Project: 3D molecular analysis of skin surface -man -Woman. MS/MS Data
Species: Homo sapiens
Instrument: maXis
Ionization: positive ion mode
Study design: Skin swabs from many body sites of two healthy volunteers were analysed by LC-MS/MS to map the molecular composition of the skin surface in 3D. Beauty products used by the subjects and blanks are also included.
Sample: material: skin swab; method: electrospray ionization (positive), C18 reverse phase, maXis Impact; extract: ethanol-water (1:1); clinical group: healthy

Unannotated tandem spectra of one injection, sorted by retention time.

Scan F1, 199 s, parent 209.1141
88.9888 0.333, 109.0974 0.333, 125.0924 0.325, 135.0812 0.382, 147.0881 0.350
173.1324 0.333, 175.1127 0.301, 179.1203 0.406, 207.0930 0.350, 209.1166 1.000

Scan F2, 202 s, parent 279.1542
107.0881 0.733, 184.0795 0.867, 189.1693 0.850, 221.1393 0.967, 228.0683 0.717
236.0389 0.867, 249.1005 0.733, 251.1340 0.783, 257.0732 0.733, 277.1763 1.000

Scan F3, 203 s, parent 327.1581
131.0497 0.394, 137.0621 0.423, 226.1126 0.423, 237.0735 0.423, 285.2770 1.000
293.0984 0.445, 294.1718 0.387, 305.1319 0.438, 318.0638 0.423, 327.1611 0.496

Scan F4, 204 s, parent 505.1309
204.9835 0.106, 210.1499 0.098, 211.1588 0.106, 255.0190 0.090, 265.0936 0.112
274.1460 0.092, 432.1197 0.106, 502.1501 0.092, 503.4087 0.098, 505.1326 1.000

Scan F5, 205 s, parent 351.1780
133.0280 0.321, 151.0465 0.326, 183.0790 0.282, 207.0641 0.492, 291.0949 0.315
292.0499 0.315, 319.0941 0.287, 341.2128 0.298, 349.2095 0.282, 351.1778 1.000

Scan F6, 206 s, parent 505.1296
137.1082 0.253, 191.1418 0.394, 209.1574 0.394, 214.1862 0.230, 263.1141 0.239
265.1361 0.408, 267.1424 0.258, 331.1266 0.282, 417.8335 0.244, 505.1301 1.000

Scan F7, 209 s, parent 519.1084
169.1253 0.409, 230.1075 0.348, 267.1507 0.394, 379.1423 0.333, 413.0744 0.326
489.4818 0.394, 498.4947 0.348, 501.1001 0.311, 507.4981 0.303, 519.1090 1.000

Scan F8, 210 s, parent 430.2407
119.8570 0.227, 130.0831 0.258, 183.1059 0.252, 188.0513 0.242, 216.1190 0.227
251.1339 0.227, 267.1561 0.419, 361.1996 0.273, 386.1075 0.247, 430.2453 1.000

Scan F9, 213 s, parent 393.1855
121.0323 0.193, 149.0252 0.327, 165.0530 0.164, 187.9560 0.164, 217.1003 0.171
232.1322 0.227, 300.1532 0.175, 301.0918 0.197, 312.0760 0.171, 393.1859 1.000

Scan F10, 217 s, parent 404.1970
109.0619 0.372, 133.0898 0.378, 161.9200 0.358, 173.0728 0.642, 262.1107 0.351
272.1508 0.567, 365.0527 0.358, 389.1559 0.365, 395.1784 0.378, 404.1936 1.000

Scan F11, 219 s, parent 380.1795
156.2045 0.612, 161.0575 0.506, 171.0774 0.518, 172.1040 0.659, 180.0243 0.588
191.0682 0.530, 248.1399 1.000, 333.1285 0.553, 356.0169 0.635, 356.0432 0.530

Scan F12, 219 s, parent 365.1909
95.8976 0.352, 163.0744 0.467, 228.1613 0.385, 272.0867 0.492, 329.2420 0.385
331.1915 0.401, 335.1768 0.442, 349.1888 0.393, 349.2153 0.336, 365.1948 1.000

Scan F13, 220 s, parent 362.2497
91.0053 0.211, 105.0346 0.229, 119.0543 0.239, 149.1300 0.248, 155.0699 0.211
190.1670 0.206, 227.0616 0.239, 251.1987 0.335, 277.1000 0.216, 326.2363 1.000

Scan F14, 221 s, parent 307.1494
128.0616 0.092, 163.1153 0.099, 191.1454 0.144, 193.1263 0.104, 203.9788 0.115
208.0985 0.101, 212.1027 0.110, 291.1643 0.153, 305.1428 0.142, 307.1490 1.000

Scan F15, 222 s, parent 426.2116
79.8949 0.788, 125.0925 0.803, 205.1260 0.955, 251.1308 0.818, 281.1135 0.803
309.1713 0.879, 406.6961 1.000, 407.2261 0.955, 423.2334 0.834, 424.2127 1.000

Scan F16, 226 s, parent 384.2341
110.0098 0.193, 201.2336 0.244, 205.1236 0.221, 240.8023 0.225, 254.2122 0.319
307.0889 0.268, 324.9228 0.193, 340.2245 0.216, 382.1987 0.216, 384.2359 1.000

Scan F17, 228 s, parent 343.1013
105.0322 0.473, 106.0566 0.464, 137.0582 0.518, 181.0246 0.664, 196.1083 0.436
199.0233 0.418, 215.1192 0.436, 233.0745 1.000, 275.2279 0.473, 341.2017 0.427

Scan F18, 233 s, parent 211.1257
105.0342 0.529, 137.9905 0.331, 147.1097 0.306, 149.0596 1.000, 193.1467 0.281
194.1370 0.372, 201.9993 0.421, 203.0105 0.372, 209.1130 0.339, 211.1273 0.686

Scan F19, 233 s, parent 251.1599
129.0590 0.273, 151.0097 0.286, 160.0563 0.279, 184.0793 0.260, 192.1068 0.234
211.1268 0.292, 213.0195 0.273, 233.1579 0.318, 235.1253 0.286, 251.1615 1.000

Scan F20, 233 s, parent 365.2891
105.0709 0.114, 147.0831 0.112, 153.1106 0.135, 156.1386 0.457, 157.1401 0.166
183.1486 1.000, 185.1150 0.150, 205.1286 0.145, 236.1457 0.119, 251.1199 0.173

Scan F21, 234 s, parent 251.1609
97.0667 0.150, 133.0187 0.156, 169.9442 0.136, 177.1252 0.153, 189.1171 0.183
193.1233 0.169, 207.1318 0.143, 242.1135 0.153, 249.1504 0.239, 251.1591 1.000

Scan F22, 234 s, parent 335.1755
130.0762 0.678, 179.0562 0.494, 213.1182 0.632, 229.1364 0.563, 237.0672 0.621
274.9339 0.483, 277.1760 0.483, 289.1859 1.000, 294.2237 0.575, 318.1736 0.494

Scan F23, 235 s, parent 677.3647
172.0811 0.245, 181.0566 0.250, 215.8699 0.264, 249.1066 0.264, 331.1479 0.269
353.8608 0.307, 355.1312 0.264, 367.2072 0.415, 673.5150 0.363, 677.3566 1.000

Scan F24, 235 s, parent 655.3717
133.1082 0.472, 178.0642 0.463, 209.0813 0.463, 351.2262 0.454, 391.2278 0.445
430.1150 0.445, 602.1155 0.445, 652.3257 0.454, 653.1969 0.602, 653.3674 1.000

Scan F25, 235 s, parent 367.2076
183.1491 0.179, 205.1352 0.155, 251.1258 0.322, 257.3220 0.145, 270.0485 0.140
272.1130 0.160, 353.2883 0.136, 365.1387 0.557, 365.1925 0.450, 367.2102 1.000

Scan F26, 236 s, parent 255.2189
115.0791 0.314, 147.1194 0.388, 147.9825 0.298, 163.0719 0.314, 212.0069 0.264
234.0949 0.446, 239.1683 0.298, 239.2327 0.322, 252.1315 0.256, 255.2223 1.000

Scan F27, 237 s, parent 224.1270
99.0812 0.362, 127.0725 0.346, 137.0616 0.385, 150.0905 0.362, 152.1051 0.362
164.1132 0.438, 197.0823 0.454, 205.1203 0.592, 209.1046 0.369, 224.1258 1.000

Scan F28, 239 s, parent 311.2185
153.0959 0.662, 160.9844 0.648, 167.0765 0.817, 171.1296 0.704, 226.1127 0.648
267.1748 0.662, 294.2103 0.774, 307.1378 0.690, 309.1661 1.000, 309.1957 0.662

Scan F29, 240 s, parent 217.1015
130.0695 0.327, 135.1159 0.333, 144.0862 0.333, 164.9378 0.274, 197.0878 0.281
198.1006 0.353, 199.0711 0.301, 201.0416 0.281, 208.0812 0.392, 217.1048 1.000

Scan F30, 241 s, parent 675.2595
151.0385 0.581, 167.0791 0.315, 180.8318 0.310, 242.1508 0.261, 313.0946 1.000
314.0972 0.365, 406.2145 0.251, 410.2721 0.256, 520.6300 0.246, 652.7482 0.256

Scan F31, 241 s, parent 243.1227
148.8117 0.431, 167.1048 0.439, 168.0865 0.480, 179.1096 0.699, 180.1099 0.390
205.0845 0.521, 205.1246 1.000, 223.1000 0.447, 225.1135 0.602, 228.0802 0.471

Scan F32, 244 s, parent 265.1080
101.0643 0.887, 103.0529 0.905, 145.0627 0.962, 145.1034 0.943, 177.1201 0.774
182.9928 0.793, 195.1090 0.905, 203.0744 0.868, 206.1392 0.905, 229.1637 1.000

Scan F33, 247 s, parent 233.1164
119.0825 0.804, 155.0600 1.000, 161.8315 0.922, 169.1202 0.922, 172.1151 0.804
189.0926 0.804, 199.1328 0.784, 205.0917 0.843, 210.0784 1.000, 212.0939 0.863

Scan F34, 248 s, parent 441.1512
157.1014 0.115, 169.1305 0.113, 211.0835 0.105, 222.0725 0.105, 351.6516 0.105
357.1370 0.109, 373.1900 0.113, 438.2478 0.130, 438.8438 0.105, 441.1504 1.000

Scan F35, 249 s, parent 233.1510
103.0548 0.710, 115.0492 0.726, 145.0649 0.645, 149.0643 0.661, 162.0974 0.935
171.0956 0.920, 191.0407 0.823, 205.0895 0.758, 224.0909 0.710, 231.0881 1.000

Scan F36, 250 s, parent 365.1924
91.9246 0.309, 242.3056 0.254, 273.0890 0.254, 275.1650 0.304, 293.1767 0.309
327.1004 0.282, 327.2174 0.343, 345.2330 0.326, 349.0922 0.254, 365.1875 1.000

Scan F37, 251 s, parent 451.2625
125.0968 0.235, 223.0940 0.227, 224.1893 0.286, 241.1112 0.235, 324.8329 0.240
412.3387 0.223, 435.2708 0.399, 448.2499 0.273, 449.2459 0.824, 451.2643 1.000

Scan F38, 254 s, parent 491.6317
107.0550 0.624, 177.1103 0.580, 211.0978 0.570, 221.0473 0.580, 221.1461 0.677
250.8278 0.645, 295.1427 0.688, 356.1745 0.559, 473.1836 1.000, 475.2814 0.613

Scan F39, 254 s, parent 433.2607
119.0477 0.750, 233.1487 0.859, 235.1344 0.781, 251.1084 0.891, 295.6935 0.969
375.2163 0.969, 375.7703 0.828, 388.1278 1.000, 390.1066 0.812, 431.2241 0.906

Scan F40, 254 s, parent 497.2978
124.0793 0.333, 163.0769 0.375, 221.1331 0.396, 232.1347 0.347, 279.1177 0.319
299.1775 0.382, 429.0959 0.319, 436.2374 0.403, 476.2581 0.354, 495.2672 1.000

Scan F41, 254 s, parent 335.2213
114.0586 0.526, 135.0140 0.539, 143.1034 0.566, 151.0953 0.579, 168.0734 0.606
243.1302 0.684, 259.0968 0.631, 261.0998 0.658, 262.2073 0.513, 333.1648 1.000

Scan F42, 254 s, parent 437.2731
166.0899 0.333, 207.1289 0.347, 211.1238 0.333, 213.1037 0.382, 305.1837 0.354
313.1769 0.361, 421.2475 0.444, 434.7379 1.000, 435.2179 0.417, 435.2579 0.646

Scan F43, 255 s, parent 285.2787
169.0193 0.355, 187.1680 0.397, 205.1573 0.347, 212.1722 0.380, 233.2401 0.504
251.1969 0.372, 266.1422 0.455, 268.1320 0.446, 270.1467 0.397, 285.2794 1.000

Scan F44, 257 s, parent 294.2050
99.0772 0.154, 100.0822 0.161, 109.0974 0.154, 116.1234 0.196, 161.1309 0.171
193.1207 0.157, 194.9255 0.157, 254.0663 0.161, 292.1553 0.179, 294.2056 1.000

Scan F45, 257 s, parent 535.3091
252.0652 0.825, 263.1366 0.756, 298.1769 0.663, 303.1881 0.709, 309.1938 0.663
406.2426 0.721, 533.2356 1.000, 533.2789 0.744, 533.3245 0.756, 533.6489 0.686

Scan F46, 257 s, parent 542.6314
124.0794 0.714, 175.8641 0.637, 199.1216 1.000, 243.1421 0.769, 420.1352 0.703
498.4995 0.604, 527.9582 0.692, 539.6473 0.615, 539.7028 0.813, 541.0261 0.791

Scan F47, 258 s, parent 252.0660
115.0811 0.214, 115.9585 0.169, 125.0299 0.186, 137.0987 0.169, 175.0914 0.152
205.1286 0.176, 211.0862 0.155, 217.1555 0.152, 230.1225 0.190, 252.0664 1.000

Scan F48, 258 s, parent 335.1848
105.0341 0.216, 213.1036 0.257, 237.1070 0.234, 277.0367 0.206, 297.0331 0.206
317.1411 0.225, 333.1320 0.257, 333.1667 0.271, 333.1986 0.284, 335.1812 1.000

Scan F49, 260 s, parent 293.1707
91.0527 0.232, 112.0756 0.215, 115.9582 0.249, 143.1034 0.226, 189.1226 0.277
220.1457 0.249, 252.0671 1.000, 253.0721 0.266, 291.1742 0.266, 293.1703 0.475

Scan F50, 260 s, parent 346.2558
109.1014 0.616, 189.0870 0.432, 219.0544 0.464, 221.0858 0.424, 251.2014 1.000
296.7932 0.432, 299.9906 0.712, 310.2362 0.632, 311.2216 0.744, 326.2348 0.736

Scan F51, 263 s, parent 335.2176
106.0975 0.146, 167.0763 0.226, 182.0837 0.149, 211.0891 0.146, 226.0466 0.181
255.0663 0.135, 277.1788 0.184, 286.2016 0.174, 292.2775 0.115, 335.2192 1.000

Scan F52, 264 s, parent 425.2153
105.0668 0.210, 130.0331 0.210, 169.0605 0.224, 225.1050 0.233, 277.1428 0.233
287.1789 0.224, 325.0875 0.210, 357.0954 0.205, 418.4352 0.274, 425.2186 1.000

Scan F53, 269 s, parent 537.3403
199.1215 0.329, 267.1877 0.335, 298.1458 0.348, 304.6904 0.366, 348.1966 0.335
395.9426 0.360, 517.2249 0.354, 534.0435 0.342, 535.3188 1.000, 537.3380 0.683

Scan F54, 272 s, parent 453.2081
123.0484 0.348, 164.1208 0.355, 265.1778 0.341, 335.1803 0.717, 353.1538 0.341
394.2179 0.341, 425.6976 0.370, 451.1878 0.377, 451.2640 1.000, 453.2102 0.906

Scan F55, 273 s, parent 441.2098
109.1057 0.195, 131.1500 0.216, 137.0616 0.195, 175.0758 0.195, 215.0521 0.191
260.9908 0.220, 261.1070 0.357, 277.1762 0.216, 439.2736 0.224, 441.2087 1.000

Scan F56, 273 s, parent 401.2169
153.0664 1.000, 179.0058 0.822, 189.1091 0.840, 190.8346 0.786, 261.1162 0.786
274.1559 0.875, 278.0915 0.840, 284.1483 0.786, 304.2148 0.786, 385.3688 0.732

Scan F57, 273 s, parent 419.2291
147.1170 0.238, 186.0750 0.242, 213.1111 0.346, 231.1217 0.385, 245.1321 0.264
355.1127 0.303, 383.2088 0.312, 401.2156 1.000, 402.2171 0.290, 403.2155 0.234

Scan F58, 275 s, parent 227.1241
101.0542 0.249, 147.1194 0.223, 163.1101 0.187, 168.0710 0.249, 175.0915 0.218
175.1126 0.270, 180.1713 0.207, 192.0765 0.228, 225.1858 0.181, 227.1264 1.000

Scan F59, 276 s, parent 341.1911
125.0990 0.276, 157.8181 0.271, 163.0758 0.234, 173.0171 0.255, 183.0438 0.250
273.1942 0.260, 289.1825 0.302, 298.3141 0.240, 332.2245 0.240, 341.1911 1.000

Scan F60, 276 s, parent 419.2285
172.1464 0.324, 177.0881 0.266, 181.0432 0.271, 213.1102 0.681, 217.1057 0.303
227.1254 1.000, 383.2035 0.319, 401.2195 0.713, 412.1971 0.399, 417.2571 0.383

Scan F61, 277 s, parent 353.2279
105.0668 0.181, 128.9935 0.169, 158.1134 0.169, 179.0004 0.173, 241.0710 0.169
261.2190 0.177, 292.9313 0.185, 293.2210 0.185, 332.0470 0.165, 353.2268 1.000

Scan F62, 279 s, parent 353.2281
105.0322 0.255, 141.9985 0.356, 177.1703 0.287, 197.0123 0.282, 268.1906 0.245
274.1655 0.229, 333.2121 0.255, 337.2534 0.250, 351.2170 0.989, 353.2288 1.000

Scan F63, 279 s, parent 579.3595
191.0655 0.800, 197.0039 0.784, 209.1505 0.750, 231.0686 0.784, 257.1400 0.784
345.1541 0.750, 357.1364 0.750, 507.3054 1.000, 563.3573 0.767, 572.7021 0.817

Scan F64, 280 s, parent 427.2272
107.0488 0.148, 277.1063 0.163, 278.1675 0.154, 304.2526 0.157, 373.2051 0.154
384.0800 0.181, 385.1143 0.154, 425.2091 0.665, 425.2419 0.439, 427.2255 1.000

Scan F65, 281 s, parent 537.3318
122.1052 0.217, 184.0766 0.209, 261.1118 0.209, 265.7873 0.213, 280.9063 0.245
291.2000 0.233, 345.1208 0.209, 515.2034 0.209, 535.1669 0.233, 535.3182 1.000

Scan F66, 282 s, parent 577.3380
277.1462 0.700, 309.1955 0.800, 337.1198 0.743, 356.0057 0.757, 365.1364 0.957
391.2164 0.743, 450.7775 0.728, 509.2888 0.728, 526.4772 0.828, 574.3084 1.000

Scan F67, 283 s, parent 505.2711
175.1363 0.454, 261.1193 0.648, 279.1512 0.481, 325.1416 0.491, 371.1474 0.454
485.2702 0.472, 492.3018 0.463, 502.2614 0.463, 503.2577 0.583, 503.3131 1.000

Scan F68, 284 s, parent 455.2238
206.0904 0.046, 251.1368 0.064, 251.1967 0.046, 263.1088 0.049, 275.0956 0.044
279.7299 0.051, 326.7368 0.044, 393.0802 0.048, 453.2605 0.052, 455.2237 1.000

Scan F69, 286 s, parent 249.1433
106.0771 0.700, 135.0522 0.780, 138.0583 0.960, 150.0574 0.700, 151.1125 1.000
173.0904 0.960, 175.1547 0.960, 176.0752 0.760, 191.1095 0.680, 194.0400 0.740

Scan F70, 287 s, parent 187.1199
122.1074 0.251, 123.0815 0.222, 125.9862 0.291, 137.1268 0.217, 142.1219 0.197
163.9627 0.241, 173.1324 0.296, 183.0897 0.256, 185.1562 0.246, 187.1202 1.000

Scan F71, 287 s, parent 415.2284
125.0924 0.354, 209.1505 0.279, 223.1564 0.340, 227.1181 0.279, 246.0408 0.354
253.7205 0.306, 395.2024 0.320, 399.2465 0.333, 413.2700 1.000, 415.2320 0.524

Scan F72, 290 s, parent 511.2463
105.0668 0.362, 125.0611 0.431, 165.1243 0.457, 211.1383 0.405, 224.1206 0.379
283.1692 0.379, 318.1487 0.405, 376.1331 0.396, 442.2817 0.396, 511.2422 1.000

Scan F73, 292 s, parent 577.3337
213.0572 0.440, 213.1153 0.495, 261.0677 0.459, 328.1306 0.459, 363.2155 0.688
506.7137 0.468, 541.3011 0.633, 561.3419 0.449, 575.3157 0.624, 577.3340 1.000

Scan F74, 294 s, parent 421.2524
141.0987 0.359, 259.1483 0.310, 343.1013 0.345, 367.6777 0.510, 377.1879 0.310
400.1239 0.345, 401.2514 0.469, 419.1850 0.379, 419.2391 0.883, 419.2771 1.000

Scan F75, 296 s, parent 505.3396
93.0789 0.195, 237.0582 0.190, 249.1947 0.225, 261.1193 0.290, 280.1630 0.199
283.1459 0.260, 299.1364 0.212, 415.4647 0.216, 485.3447 0.225, 505.3340 1.000

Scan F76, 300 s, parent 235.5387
107.9548 0.474, 154.9410 0.474, 158.9679 0.474, 181.0325 0.456, 184.0388 0.386
194.9754 0.421, 197.0179 0.386, 212.9905 0.395, 215.0293 0.438, 233.0811 1.000

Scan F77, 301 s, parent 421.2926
195.0977 0.307, 247.2879 0.386, 276.1960 0.346, 291.2169 0.346, 320.7991 0.418
341.0948 0.366, 404.2630 0.307, 419.2029 0.529, 419.2467 0.712, 421.2903 1.000

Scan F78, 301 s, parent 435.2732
109.1056 0.331, 147.0493 0.276, 241.1080 0.294, 254.0248 0.319, 322.0659 0.288
351.2038 0.294, 357.1181 0.307, 361.1464 0.288, 433.2496 1.000, 435.2734 0.632

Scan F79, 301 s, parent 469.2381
121.1043 0.317, 147.1169 0.333, 293.1849 0.258, 341.1867 0.333, 417.5035 0.317
431.4948 0.269, 467.2230 0.656, 467.2588 0.317, 467.2731 0.344, 469.2417 1.000

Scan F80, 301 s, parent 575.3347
74.9567 0.901, 129.0906 1.000, 135.0857 0.852, 223.0701 0.820, 262.1494 0.852
335.1768 0.885, 385.2551 0.967, 419.2582 0.901, 431.2550 0.836, 489.4749 0.820

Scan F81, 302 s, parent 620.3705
155.1095 0.855, 161.1207 0.681, 303.1847 0.710, 307.1620 0.913, 341.1573 0.840
433.2620 0.695, 460.1519 0.768, 583.3229 0.710, 585.6201 1.000, 617.2864 0.753

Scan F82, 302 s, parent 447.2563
132.9613 0.539, 141.0916 0.480, 171.1113 0.618, 229.1304 0.490, 331.1445 0.510
429.2472 1.000, 430.2692 0.529, 445.2108 0.500, 445.2615 0.569, 447.2607 0.784

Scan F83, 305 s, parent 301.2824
115.0727 0.188, 163.0745 0.181, 172.9910 0.144, 191.1839 0.144, 217.0824 0.148
240.2342 1.000, 241.2300 0.302, 261.1451 0.144, 287.0847 0.159, 299.1909 0.170

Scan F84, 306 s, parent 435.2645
147.0422 0.157, 245.1550 0.167, 277.1861 0.160, 335.1941 0.233, 375.2539 0.157
381.1916 0.163, 399.2339 0.210, 421.1801 0.173, 433.2627 0.247, 435.2696 1.000

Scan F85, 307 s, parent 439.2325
109.0640 0.289, 232.1197 0.254, 286.6935 0.198, 309.1780 0.203, 326.2442 0.233
351.1852 0.190, 436.2583 0.198, 437.2308 0.194, 437.2644 0.341, 439.2294 1.000

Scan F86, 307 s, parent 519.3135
97.0138 0.769, 123.1300 0.572, 341.1647 0.616, 349.2484 0.583, 377.6905 0.561
433.4982 0.539, 498.5036 0.671, 517.2648 1.000, 517.3198 0.561, 519.3069 0.605

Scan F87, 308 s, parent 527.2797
113.0639 0.708, 183.1678 0.646, 204.0867 0.662, 261.1110 0.693, 263.1333 0.816
285.0816 0.723, 351.2562 1.000, 373.4131 0.754, 512.7758 0.677, 525.3380 0.970

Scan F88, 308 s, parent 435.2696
185.9718 0.321, 280.1230 0.358, 287.8912 0.321, 301.2054 0.296, 353.1425 0.296
391.2437 0.314, 393.2146 0.296, 401.3032 0.327, 433.2517 0.478, 435.2707 1.000

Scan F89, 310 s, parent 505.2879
201.1630 0.681, 251.1086 0.639, 307.1970 0.681, 329.1014 0.625, 415.2321 1.000
445.2800 0.653, 449.8485 0.667, 483.1855 0.653, 495.2386 0.639, 503.2820 0.972

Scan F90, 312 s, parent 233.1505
122.0393 0.332, 125.1035 0.314, 139.0752 0.263, 172.2039 0.280, 175.1100 0.240
189.0953 0.246, 196.0915 0.251, 205.0290 0.280, 205.9734 0.297, 233.1541 1.000

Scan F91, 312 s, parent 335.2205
91.0565 0.229, 122.0327 0.255, 147.0808 0.245, 179.1389 0.266, 198.8436 0.314
255.8077 0.218, 269.0519 0.234, 321.2986 0.255, 333.2055 0.234, 335.2170 1.000

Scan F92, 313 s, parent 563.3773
137.0895 0.465, 245.0833 0.485, 251.0235 0.495, 391.1808 0.515, 415.2327 0.544
447.2677 0.683, 467.2324 0.594, 547.3010 0.653, 561.3274 1.000, 561.7903 0.525

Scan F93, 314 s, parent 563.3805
123.1102 0.407, 225.0723 0.426, 341.1722 0.435, 351.2189 0.444, 371.2049 0.491
373.1978 0.482, 511.2761 0.454, 543.2781 0.426, 547.2891 0.407, 561.3349 1.000

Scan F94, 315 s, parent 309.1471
119.0490 0.162, 130.0468 0.199, 157.0641 0.172, 161.1057 0.209, 185.0962 0.195
191.0794 0.179, 230.0896 0.172, 255.0976 0.314, 267.1026 0.212, 309.1488 1.000

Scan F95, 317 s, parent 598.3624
193.1181 0.757, 261.1014 0.671, 313.2267 0.700, 377.2695 0.671, 427.2393 0.714
458.2419 0.643, 505.0447 0.700, 537.0847 0.671, 595.3551 0.671, 596.2701 1.000

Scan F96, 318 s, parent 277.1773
117.0562 0.079, 149.0256 0.264, 149.0571 0.202, 165.0555 0.202, 173.1325 0.202
193.9736 0.275, 236.0635 0.354, 246.0098 0.174, 275.1587 0.214, 277.1804 1.000

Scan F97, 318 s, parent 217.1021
107.9694 0.477, 121.1023 0.477, 189.1201 0.070, 194.0845 0.628, 196.9762 0.291
215.0814 1.000, 215.2536 0.407

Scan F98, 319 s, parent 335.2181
95.0848 0.112, 197.0628 0.101, 218.0954 0.114, 223.1090 0.116, 223.8052 0.101
244.1061 0.099, 331.2172 0.123, 333.1700 0.129, 333.2029 0.224, 335.2210 1.000

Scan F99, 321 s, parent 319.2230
147.1195 0.287, 148.8580 0.287, 161.1361 0.311, 183.0925 0.293, 206.8686 0.299
301.1815 0.268, 301.2126 0.244, 302.1772 0.281, 317.2269 0.238, 319.2276 1.000

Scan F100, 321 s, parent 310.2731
191.0960 0.424, 209.1248 0.674, 212.0999 0.457, 237.1154 0.402, 252.0686 0.511
252.1349 0.489, 254.1109 0.424, 255.1335 0.717, 293.2149 0.500, 310.2752 1.000
